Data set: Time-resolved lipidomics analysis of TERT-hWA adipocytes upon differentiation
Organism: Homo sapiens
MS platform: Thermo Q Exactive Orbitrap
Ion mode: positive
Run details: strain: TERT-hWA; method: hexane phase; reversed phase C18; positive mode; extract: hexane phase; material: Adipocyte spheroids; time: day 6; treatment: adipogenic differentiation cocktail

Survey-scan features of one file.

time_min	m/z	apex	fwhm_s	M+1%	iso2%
7.50	420.290	1.8e5	11	-	-
7.50	1039.701	1.8e5	11	-	-
7.50	459.254	1.4e5	11	-	-
7.50	609.335	8.3e4	11	-	-
7.50	295.227	4.0e4	85	-	-
7.50	496.827	3.5e4	24	-	-
7.54	266.139	2.9e4	21	-	-
7.54	257.100	2.6e4	32	-	-
7.59	472.438	2.4e5	13	23	-
7.59	444.406	1.8e5	13	33	-
7.59	427.380	1.1e5	13	-	-
7.59	778.541	7.9e4	11	-	-
7.59	402.825	6.6e4	898	-	-
7.59	324.237	3.3e4	284	-	-
7.59	504.404	2.9e4	13	-	-
7.63	724.507	9.8e4	11	-	-
7.63	332.840	6.1e4	389	-	-
7.63	334.837	4.6e4	559	-	-
7.63	528.771	3.1e4	27	-	-
7.68	307.191	2.2e5	13	-	-
7.68	649.402	1.8e5	11	46	-
7.68	340.358	1.6e5	11	-	-
7.68	910.714	9.3e4	13	-	-
7.68	493.370	7.9e4	11	-	-
7.68	752.792	4.1e4	223	-	-
7.68	359.859	4.1e4	281	-	-
7.68	272.222	4.0e4	284	-	-
7.68	557.446	3.9e4	62	-	-
7.68	514.876	3.9e4	188	-	-
7.68	563.487	3.5e4	19	120	-
7.68	766.779	3.0e4	103	-	-
7.68	324.275	3.0e4	19	-	-
7.68	508.857	2.7e4	35	-	-
7.72	893.686	7.4e4	27	63	-
7.72	269.075	3.4e4	162	-	-
7.72	400.904	3.3e4	124	-	-
7.72	300.254	3.3e4	183	-	-
7.72	452.337	3.1e4	98	-	-
7.72	311.147	2.5e4	29	-	-
7.76	426.314	2.2e5	11	-	-
7.76	442.390	3.7e4	30	-	-
7.76	281.211	3.5e4	32	-	-
7.76	294.192	3.4e4	351	-	-
7.76	524.373	3.0e4	19	-	-
7.81	463.319	1.3e5	40	34	-
7.85	562.484	7.3e4	35	-	-
7.85	943.700	3.9e4	14	-	-
7.85	873.623	3.6e4	24	-	-
7.85	364.811	3.1e4	54	-	-
7.90	496.380	1.1e5	13	-	-
7.90	352.358	8.5e4	11	-	-
7.90	468.348	6.9e4	11	-	-
7.90	448.437	5.4e4	27	-	-
7.90	428.839	3.5e4	116	-	-
7.90	375.067	3.3e4	32	-	-
7.90	702.537	3.2e4	21	-	-
7.90	742.763	3.1e4	148	-	-
7.94	448.275	9.6e4	11	-	-
7.94	410.319	9.3e4	8	-	-
7.94	506.368	5.6e4	16	-	-
7.94	319.285	2.9e4	19	-	-
7.99	461.307	1.6e5	16	39	-
7.99	558.359	1.3e5	13	-	-
7.99	535.283	9.0e4	11	-	-
8.03	604.437	8.2e4	11	-	-
8.03	699.797	2.9e4	45	-	-
8.03	820.779	2.5e4	57	-	-
8.08	592.552	4.8e4	11	-	-
8.08	278.269	2.7e4	71	-	-
8.12	544.458	2.3e5	19	34	-
8.12	722.492	2.1e5	13	-	-
8.12	571.379	1.2e5	13	36	-
8.12	537.357	9.8e4	22	-	-
8.12	340.794	2.4e4	24	-	-
8.17	686.183	1.5e5	16	55	37
8.17	393.340	9.7e4	24	-	-
8.17	405.335	4.6e4	35	-	-
8.21	490.393	2.3e5	19	31	-
8.21	467.318	2.2e5	19	28	-
8.21	754.506	8.9e4	11	-	-
8.21	445.336	5.3e4	16	-	-
8.21	483.292	4.2e4	22	-	-
8.26	497.361	2.0e5	33	36	-
8.26	654.248	1.6e5	19	61	41
8.26	371.102	3.5e4	11	-	-
8.26	886.770	2.6e4	60	-	-
8.26	283.973	2.3e4	35	-	-
8.30	513.337	4.5e4	33	-	-
8.30	252.998	2.8e4	62	-	-
8.30	497.831	2.4e4	19	-	-
8.30	419.349	2.4e4	33	-	-
8.35	475.379	1.9e5	33	33	-
8.35	276.217	3.6e4	244	-	-
8.35	399.179	2.7e4	38	-	-
8.39	513.301	1.9e5	14	-	-
8.39	558.359	1.3e5	11	-	-
8.39	535.283	1.1e5	11	-	-
8.39	585.358	8.7e4	14	54	-
8.39	434.306	6.3e4	11	-	-
8.39	578.375	5.1e4	14	-	-
8.39	267.121	2.6e4	27	-	-
8.44	576.467	2.4e5	14	30	-
8.44	592.437	2.1e5	11	42	-
8.44	569.363	1.7e5	11	34	-
8.44	724.508	1.2e5	16	45	-
8.44	332.332	8.1e4	25	-	-
8.44	701.432	3.5e4	11	-	-
8.44	777.813	2.4e4	60	-	-
8.48	569.386	1.2e5	16	-	-
8.48	564.430	7.3e4	14	-	-
8.48	696.476	5.6e4	14	-	-
8.48	679.450	5.4e4	16	-	-
8.48	302.233	2.4e4	41	-	-
8.53	365.346	2.4e4	25	-	-
8.58	461.306	1.0e5	14	-	-
8.58	277.217	7.1e4	16	-	-
8.58	548.526	6.1e4	19	-	-
8.58	259.123	2.4e4	27	-	-
8.58	688.764	2.1e4	30	-	-
8.62	722.529	2.0e5	8	-	-
8.62	677.471	1.5e5	8	45	-
8.62	394.405	8.9e4	11	-	-
8.62	472.438	2.5e4	38	-	-
8.67	608.469	2.3e5	11	48	-
8.67	506.401	1.5e5	11	43	-
8.67	404.411	5.8e4	25	-	-
8.67	495.834	4.4e4	381	-	-
8.71	1194.821	2.2e5	14	107	44
8.71	330.264	2.6e4	63	-	-
8.71	480.159	2.5e4	46	-	-
8.76	519.384	6.4e4	11	-	-
8.81	609.396	1.3e5	11	-	-
8.81	526.533	3.2e4	11	-	-
8.81	252.998	3.1e4	35	-	-
8.81	503.456	3.0e4	11	-	-
8.81	497.259	2.7e4	124	-	-
8.81	375.067	2.6e4	46	-	-
8.85	383.332	7.3e4	16	-	-
8.85	481.474	6.3e4	22	-	-
8.85	511.377	4.5e4	30	-	-
8.85	489.395	4.4e4	35	-	-
8.85	676.531	4.3e4	11	-	-
8.85	436.858	2.8e4	30	-	-
8.85	268.155	2.6e4	22	-	-
8.85	319.285	2.4e4	36	-	-
8.90	422.343	2.0e5	11	34	-
8.90	662.479	1.2e5	11	-	-
8.90	690.511	7.3e4	11	-	-
8.90	631.474	6.7e4	11	-	-
8.90	494.335	3.6e4	19	-	-
8.90	366.265	2.5e4	19	-	-
8.90	443.833	2.5e4	11	-	-
8.90	486.799	2.3e4	27	-	-
8.90	458.421	2.3e4	22	-	-
8.94	499.290	5.2e4	16	-	-
8.94	431.239	3.0e4	33	-	-
8.94	468.891	2.7e4	76	-	-
8.94	337.235	2.5e4	35	-	-
8.94	328.249	2.5e4	19	-	-
8.94	365.346	2.1e4	19	-	-
8.99	754.506	2.0e5	14	-	-
8.99	782.538	1.5e5	11	-	-
8.99	733.448	1.0e5	11	-	-
8.99	778.506	8.4e4	11	-	-
8.99	715.436	5.6e4	11	-	-
8.99	510.453	3.7e4	19	-	-
8.99	557.446	2.7e4	33	-	-
9.03	371.885	2.5e4	90	-	-
9.08	924.272	1.9e5	11	84	76
9.08	700.495	7.9e4	11	-	-
9.08	349.061	3.2e4	135	-	-
9.08	399.179	2.8e4	35	-	-
9.08	436.401	2.2e4	33	-	-
9.12	729.450	7.9e4	11	-	-
9.12	736.545	4.8e4	11	-	-
9.12	258.171	2.9e4	76	-	-
9.17	624.419	1.5e5	11	-	-
9.17	607.392	1.3e5	11	-	-
9.17	713.457	1.0e5	41	-	-
9.17	629.373	9.6e4	16	-	-
9.17	604.401	8.5e4	11	-	-
9.17	632.433	7.7e4	11	-	-
9.17	260.194	2.8e4	22	-	-
9.21	504.500	6.6e4	19	-	-
9.21	346.347	4.5e4	16	-	-
9.21	760.610	3.8e4	11	-	-
9.21	317.305	2.6e4	52	-	-
9.26	631.497	1.9e5	11	55	-
9.26	570.404	1.4e5	11	-	-
9.30	559.434	2.0e5	14	-	-
9.30	554.479	1.4e5	11	-	-
9.30	554.177	4.5e4	201	-	-
9.30	525.393	3.7e4	32	-	-
9.30	391.108	2.9e4	60	-	-
9.30	311.147	2.8e4	103	-	-
9.30	699.797	2.7e4	65	-	-
9.35	672.500	1.7e5	11	59	-
9.35	602.422	1.2e5	11	-	-
9.35	572.489	1.2e5	16	46	-
9.35	658.484	1.1e5	11	-	-
